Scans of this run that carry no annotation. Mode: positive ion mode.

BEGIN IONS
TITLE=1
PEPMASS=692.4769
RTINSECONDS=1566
692.478 100
657.957 1
657.456 2
310.283 1
309.280 3
END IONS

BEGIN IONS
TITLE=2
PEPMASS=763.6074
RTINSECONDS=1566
763.607 100
693.981 1
693.480 3
692.979 4
END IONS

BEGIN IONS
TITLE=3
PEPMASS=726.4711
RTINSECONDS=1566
693.982 14
693.480 38
692.978 79
692.476 100
670.965 4
670.463 5
657.956 4
657.458 6
617.512 5
129.988 11
85.998 5
END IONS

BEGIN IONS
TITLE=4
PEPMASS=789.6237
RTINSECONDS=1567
789.622 100
END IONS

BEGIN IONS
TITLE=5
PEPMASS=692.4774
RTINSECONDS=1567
692.477 100
310.283 1
309.280 4
END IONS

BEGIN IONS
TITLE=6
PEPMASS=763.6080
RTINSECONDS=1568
763.607 100
693.984 2
693.482 5
692.979 8
END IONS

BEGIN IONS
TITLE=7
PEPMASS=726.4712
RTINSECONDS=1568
693.981 10
693.481 36
692.979 77
692.478 100
129.988 8
END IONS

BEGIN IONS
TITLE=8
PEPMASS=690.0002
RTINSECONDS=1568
310.284 20
309.280 100
81.070 4
69.069 5
END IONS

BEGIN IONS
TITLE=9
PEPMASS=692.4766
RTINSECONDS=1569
692.477 100
310.283 1
309.280 5
END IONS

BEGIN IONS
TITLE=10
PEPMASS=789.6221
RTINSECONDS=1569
789.622 100
END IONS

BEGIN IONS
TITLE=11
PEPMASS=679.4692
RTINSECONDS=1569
679.469 100
677.475 5
309.279 2
283.263 2
END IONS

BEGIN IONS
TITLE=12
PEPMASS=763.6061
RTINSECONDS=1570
763.608 100
694.484 2
693.983 4
693.482 10
692.979 16
END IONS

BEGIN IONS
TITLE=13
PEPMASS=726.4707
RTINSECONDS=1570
693.981 12
693.479 32
692.978 86
692.477 100
129.988 5
END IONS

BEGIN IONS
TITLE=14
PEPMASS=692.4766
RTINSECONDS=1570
692.477 100
310.283 1
309.280 5
END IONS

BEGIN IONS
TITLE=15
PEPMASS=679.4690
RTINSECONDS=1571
679.470 100
677.471 3
309.280 2
283.264 2
END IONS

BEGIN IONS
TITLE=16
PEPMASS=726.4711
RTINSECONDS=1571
693.982 13
693.480 33
692.978 83
692.477 100
129.988 4
END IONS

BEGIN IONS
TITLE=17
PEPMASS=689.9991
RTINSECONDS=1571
310.283 20
309.279 100
265.253 4
81.070 5
69.070 5
END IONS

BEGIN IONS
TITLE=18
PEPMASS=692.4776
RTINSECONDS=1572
692.477 100
310.284 2
309.280 5
END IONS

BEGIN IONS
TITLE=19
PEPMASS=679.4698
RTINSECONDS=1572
679.469 100
677.471 1
309.281 2
283.264 2
END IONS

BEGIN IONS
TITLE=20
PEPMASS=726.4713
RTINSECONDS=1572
693.981 12
693.480 31
692.979 77
692.477 100
END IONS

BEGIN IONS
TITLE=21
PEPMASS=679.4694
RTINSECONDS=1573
679.469 100
677.474 1
310.284 1
309.279 2
284.266 1
283.263 2
END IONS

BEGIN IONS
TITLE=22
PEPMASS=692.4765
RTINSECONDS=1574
692.476 100
310.283 1
309.280 4
END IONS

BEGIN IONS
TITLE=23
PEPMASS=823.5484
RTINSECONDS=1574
823.548 100
END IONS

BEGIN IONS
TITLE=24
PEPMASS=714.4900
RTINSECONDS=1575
714.490 100
680.974 2
680.473 5
679.971 12
679.469 14
309.280 4
265.963 3
226.953 1
129.987 1
END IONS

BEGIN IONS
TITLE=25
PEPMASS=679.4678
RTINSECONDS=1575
679.469 100
309.281 2
283.264 2
END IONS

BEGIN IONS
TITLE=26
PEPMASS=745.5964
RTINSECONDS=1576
745.595 100
715.494 3
714.993 9
714.490 15
693.480 3
692.979 5
692.478 10
679.971 5
679.469 5
END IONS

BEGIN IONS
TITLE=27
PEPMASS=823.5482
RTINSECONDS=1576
823.547 100
307.265 3
END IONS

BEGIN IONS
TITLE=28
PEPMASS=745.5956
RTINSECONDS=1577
745.596 100
715.493 3
714.991 8
714.488 14
692.978 2
692.476 2
679.971 2
679.469 2
END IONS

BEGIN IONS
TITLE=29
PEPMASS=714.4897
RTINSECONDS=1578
714.490 100
310.283 1
309.279 5
265.963 1
END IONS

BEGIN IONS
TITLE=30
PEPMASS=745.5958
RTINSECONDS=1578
745.596 100
715.493 2
714.991 8
714.490 12
692.477 1
END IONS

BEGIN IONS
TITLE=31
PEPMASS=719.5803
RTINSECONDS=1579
719.581 100
717.000 5
649.540 3
309.279 3
END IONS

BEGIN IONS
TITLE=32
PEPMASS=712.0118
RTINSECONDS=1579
712.008 4
310.283 22
309.280 100
265.963 6
129.988 4
95.086 4
69.070 5
END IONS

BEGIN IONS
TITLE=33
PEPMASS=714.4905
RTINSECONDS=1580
714.490 100
310.284 1
309.280 5
265.963 1
END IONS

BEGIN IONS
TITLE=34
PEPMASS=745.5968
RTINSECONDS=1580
745.596 100
715.494 3
714.992 9
714.490 13
END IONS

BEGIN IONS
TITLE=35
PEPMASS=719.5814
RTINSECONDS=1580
719.580 100
716.996 5
649.541 2
309.279 3
END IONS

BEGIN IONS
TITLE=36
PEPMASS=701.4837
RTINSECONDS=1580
701.482 100
699.486 4
362.927 2
309.282 2
283.263 2
226.952 5
90.977 3
END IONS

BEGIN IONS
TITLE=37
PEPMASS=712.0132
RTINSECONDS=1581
712.014 6
310.284 19
309.280 100
265.964 7
129.988 4
END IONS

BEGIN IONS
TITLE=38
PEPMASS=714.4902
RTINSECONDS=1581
714.491 100
310.284 1
309.280 6
END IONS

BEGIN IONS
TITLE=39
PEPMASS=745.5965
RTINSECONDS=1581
745.596 100
715.493 3
714.992 8
714.490 14
END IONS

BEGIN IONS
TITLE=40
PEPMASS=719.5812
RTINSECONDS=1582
719.581 100
717.498 2
716.996 5
309.281 3
END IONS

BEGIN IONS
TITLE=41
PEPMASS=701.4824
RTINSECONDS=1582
701.484 100
699.487 1
362.928 2
309.279 2
283.264 2
226.953 3
90.977 3
END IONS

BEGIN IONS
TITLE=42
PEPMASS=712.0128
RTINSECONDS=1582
712.012 5
310.283 20
309.280 100
265.964 7
END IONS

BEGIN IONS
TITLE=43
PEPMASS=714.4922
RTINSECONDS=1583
714.491 100
310.284 2
309.280 6
END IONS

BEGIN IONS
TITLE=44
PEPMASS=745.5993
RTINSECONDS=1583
745.597 100
715.494 3
714.993 10
714.491 15
END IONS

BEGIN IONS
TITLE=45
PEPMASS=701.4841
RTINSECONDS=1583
701.484 100
699.487 1
362.928 1
310.284 1
309.280 2
283.264 1
226.952 3
158.965 1
90.977 1
END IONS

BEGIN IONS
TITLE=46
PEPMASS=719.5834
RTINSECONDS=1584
719.582 100
717.494 2
717.000 5
309.280 3
END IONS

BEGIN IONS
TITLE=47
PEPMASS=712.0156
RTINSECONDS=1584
712.013 6
709.972 4
310.283 22
309.280 100
265.963 8
95.086 5
83.085 4
69.070 4
END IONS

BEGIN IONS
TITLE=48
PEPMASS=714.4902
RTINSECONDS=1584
714.490 100
310.283 1
309.280 5
END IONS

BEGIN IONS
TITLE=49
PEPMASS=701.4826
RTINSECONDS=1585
701.483 100
430.916 1
362.928 1
309.280 1
284.269 1
283.263 2
226.952 2
90.977 1
END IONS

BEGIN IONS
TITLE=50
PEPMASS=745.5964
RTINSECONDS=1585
745.596 100
715.493 4
714.993 13
714.490 20
END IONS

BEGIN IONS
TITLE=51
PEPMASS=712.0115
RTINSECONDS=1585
709.972 4
709.470 4
310.284 20
309.280 100
304.976 5
265.964 9
69.070 5
END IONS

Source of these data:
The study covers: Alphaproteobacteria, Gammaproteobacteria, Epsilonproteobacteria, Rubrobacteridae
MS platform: maXis
Preparation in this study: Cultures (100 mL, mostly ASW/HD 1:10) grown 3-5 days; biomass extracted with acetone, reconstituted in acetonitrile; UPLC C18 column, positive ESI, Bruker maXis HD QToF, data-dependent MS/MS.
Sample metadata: material: bacterial cells; method: C18 reversed phase, positive ESI, maXis QToF; extract: acetone extract of biomass
Title: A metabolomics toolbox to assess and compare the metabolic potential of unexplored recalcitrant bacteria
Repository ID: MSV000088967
